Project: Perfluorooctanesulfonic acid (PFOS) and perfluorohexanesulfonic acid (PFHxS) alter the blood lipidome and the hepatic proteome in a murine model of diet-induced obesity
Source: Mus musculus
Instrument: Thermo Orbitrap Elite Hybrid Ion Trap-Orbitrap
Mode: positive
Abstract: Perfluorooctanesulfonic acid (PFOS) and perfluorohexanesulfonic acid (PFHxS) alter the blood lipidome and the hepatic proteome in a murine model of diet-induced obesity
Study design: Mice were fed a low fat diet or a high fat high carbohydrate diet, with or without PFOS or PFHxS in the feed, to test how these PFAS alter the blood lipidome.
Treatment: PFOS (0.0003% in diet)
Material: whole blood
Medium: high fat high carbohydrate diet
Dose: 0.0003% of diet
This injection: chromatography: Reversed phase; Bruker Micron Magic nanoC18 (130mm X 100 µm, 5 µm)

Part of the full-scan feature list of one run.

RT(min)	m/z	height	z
28.46	454.867	4.0e3	-
28.46	387.199	3.2e3	1
28.46	450.873	2.5e3	-
28.46	436.880	9.4e2	-
28.46	372.319	8.3e2	-
28.48	1187.306	2.3e3	-
28.48	1185.307	1.9e3	-
28.48	1112.289	1.8e3	-
28.48	1221.345	1.6e3	-
28.48	963.251	1.2e3	-
28.48	1294.365	1.0e3	-
28.48	1189.307	8.6e2	-
28.51	1111.289	1.5e3	-
28.51	561.110	1.2e3	-
28.51	1220.345	1.2e3	-
28.51	365.230	9.7e2	-
28.80	377.193	8.2e2	-
28.86	430.888	1.0e4	-
28.86	432.885	9.2e3	-
28.86	428.891	5.2e3	-
28.86	434.882	4.1e3	-
28.86	452.870	3.3e3	-
28.86	454.867	2.8e3	-
28.86	450.873	2.3e3	-
28.86	456.864	1.0e3	-
28.86	436.879	8.7e2	-
28.89	464.150	9.3e2	-
28.94	520.650	8.4e2	-
28.96	431.225	3.0e3	-
28.98	407.204	1.8e3	-
28.98	466.140	9.3e2	-
29.09	567.314	2.1e3	-
29.13	493.030	8.1e2	-
29.15	454.867	1.9e3	-
29.20	535.035	1.9e3	-
29.20	730.827	8.4e2	-
29.37	393.225	3.9e3	1
29.37	413.077	3.5e3	-
29.40	475.251	2.1e3	1
29.40	570.352	8.0e2	3
29.42	470.296	1.2e3	-
29.42	418.280	1.0e3	-
29.44	584.275	2.6e3	1
29.44	565.011	9.8e2	-
29.47	606.257	1.3e3	-
29.47	544.118	1.2e3	-
29.57	454.867	1.8e3	-
29.66	564.140	4.4e3	1
29.66	1037.271	1.3e3	-
29.66	1039.270	1.1e3	-
29.66	1186.309	1.0e3	-
29.71	464.150	9.1e2	-
29.73	493.277	2.1e3	-
29.75	519.277	1.6e3	-
29.75	514.322	1.5e3	-
29.75	599.702	8.4e2	-
29.75	414.061	8.2e2	-
29.86	356.103	2.6e3	1
29.86	614.378	9.8e2	-
29.90	441.072	9.5e2	-
29.95	689.158	1.6e3	-
29.95	597.152	8.6e2	-
29.95	608.210	8.5e2	-
30.00	392.241	1.2e3	-
30.00	352.248	1.2e3	-
30.00	623.378	8.6e2	-
30.04	559.131	1.0e4	1
30.04	554.176	6.1e3	-
30.04	1037.270	1.9e3	-
30.04	629.192	1.2e3	-
30.04	702.213	1.0e3	-
30.09	558.349	1.8e3	1
30.09	563.304	1.2e3	-
30.09	596.167	8.6e2	-
30.11	430.888	1.2e4	-
30.11	432.885	1.0e4	1
30.11	428.891	5.8e3	-
30.11	452.870	3.9e3	-
30.11	454.867	2.9e3	-
30.11	450.873	2.3e3	-
30.11	456.864	1.2e3	-
30.11	353.194	9.3e2	-
30.17	432.091	1.8e3	-
30.17	358.070	8.7e2	-
30.22	452.870	3.9e3	-
30.25	1037.270	2.7e3	-
30.25	815.214	2.7e3	-
30.25	816.215	2.3e3	-
30.34	607.330	1.1e3	-
30.41	602.375	2.2e3	-
30.41	399.178	1.1e3	-
30.57	559.131	9.1e3	1
30.57	815.214	2.0e3	-
30.57	442.337	1.3e3	-
30.57	817.212	1.1e3	-
30.59	730.422	1.1e3	-
30.62	430.888	9.6e3	1
30.62	428.891	5.2e3	-
30.62	452.870	3.1e3	-
30.62	454.867	2.3e3	-
30.62	646.401	2.1e3	1
30.62	425.311	1.7e3	-
30.62	450.873	1.6e3	-
30.62	651.356	8.4e2	-
30.64	447.293	5.3e3	1
30.64	433.888	1.1e3	-
30.64	735.377	9.2e2	-
30.69	758.221	3.3e3	1
30.74	516.299	6.1e3	1
30.74	498.288	5.7e3	1
30.74	560.263	5.6e3	1
30.74	554.246	5.5e3	1
30.78	462.267	6.4e3	1
30.78	533.325	3.6e3	1
30.78	520.270	3.0e3	1
30.78	502.260	1.3e3	-
30.78	519.293	8.3e2	-
30.80	413.097	2.0e3	-
30.80	431.092	1.9e3	-
30.80	743.193	1.4e3	-
30.88	690.427	2.2e3	-
30.88	774.448	1.3e3	-
30.88	374.102	9.3e2	-
30.88	695.382	9.1e2	-
30.88	779.404	8.2e2	-
30.88	673.400	8.0e2	-
30.93	889.232	9.5e2	-
30.93	1222.344	9.3e2	-
30.96	559.131	1.2e4	1
30.96	1037.270	2.0e3	1
30.96	850.251	1.6e3	1
30.96	751.438	1.6e3	1
30.96	1185.307	1.2e3	1
30.96	1112.290	1.1e3	1
30.96	816.214	1.0e3	-
30.96	1074.307	1.0e3	-
30.96	817.213	9.2e2	-
30.99	373.220	5.6e3	1
31.09	536.265	4.5e3	1
31.09	615.139	4.1e3	-
31.09	514.283	3.5e3	1
31.09	413.077	3.0e3	-
31.09	734.453	1.4e3	1
31.09	451.268	1.4e3	-
31.09	392.241	1.3e3	-
31.09	460.252	9.6e2	-
31.09	419.030	8.5e2	-
31.09	818.475	8.3e2	-
31.09	630.364	8.3e2	-
31.14	441.072	1.3e4	1
31.14	481.064	7.1e3	1
31.14	459.083	5.8e3	1
31.14	476.109	2.1e3	-
31.14	478.262	1.3e3	-
31.14	558.247	1.2e3	-
31.14	690.159	1.0e3	-
31.14	552.230	9.1e2	-
31.14	517.314	8.3e2	-
31.20	496.273	1.8e3	-
31.20	602.088	8.1e2	-
31.25	616.139	2.1e3	-
31.28	670.151	9.8e2	-
31.30	778.479	1.0e3	-
31.30	660.890	9.0e2	-
31.34	445.277	1.4e3	-
31.34	465.246	1.1e3	-
31.36	652.377	9.3e2	2
31.36	655.122	8.1e2	-
31.39	661.392	8.1e2	-
31.41	674.390	9.6e2	2
31.45	682.903	1.1e3	-
31.45	691.417	1.0e3	-
31.45	557.163	8.7e2	-
31.47	491.261	2.0e3	-
31.47	604.370	8.9e2	-
31.50	693.895	8.8e2	-
31.52	358.071	1.0e3	-
31.54	432.072	1.8e3	-
31.54	696.403	1.2e3	2
31.54	557.095	9.5e2	-
31.54	715.908	9.2e2	-
31.57	454.053	3.3e3	1
31.57	704.917	1.3e3	2
31.57	713.430	9.5e2	2
31.60	414.061	1.2e4	1
31.63	621.877	1.1e3	-
31.63	449.097	1.0e3	-
31.63	726.930	9.8e2	2
31.65	432.090	1.6e3	-
31.65	376.202	1.6e3	-
31.65	489.247	9.8e2	-
31.70	718.416	1.1e3	2
31.73	698.255	8.6e2	-
31.75	816.215	1.4e3	-
31.75	1037.271	1.4e3	-
31.75	557.173	9.0e2	-
31.81	601.189	2.5e3	-
31.81	387.097	1.8e3	-
31.81	740.430	8.7e2	2
31.88	471.307	1.8e3	-
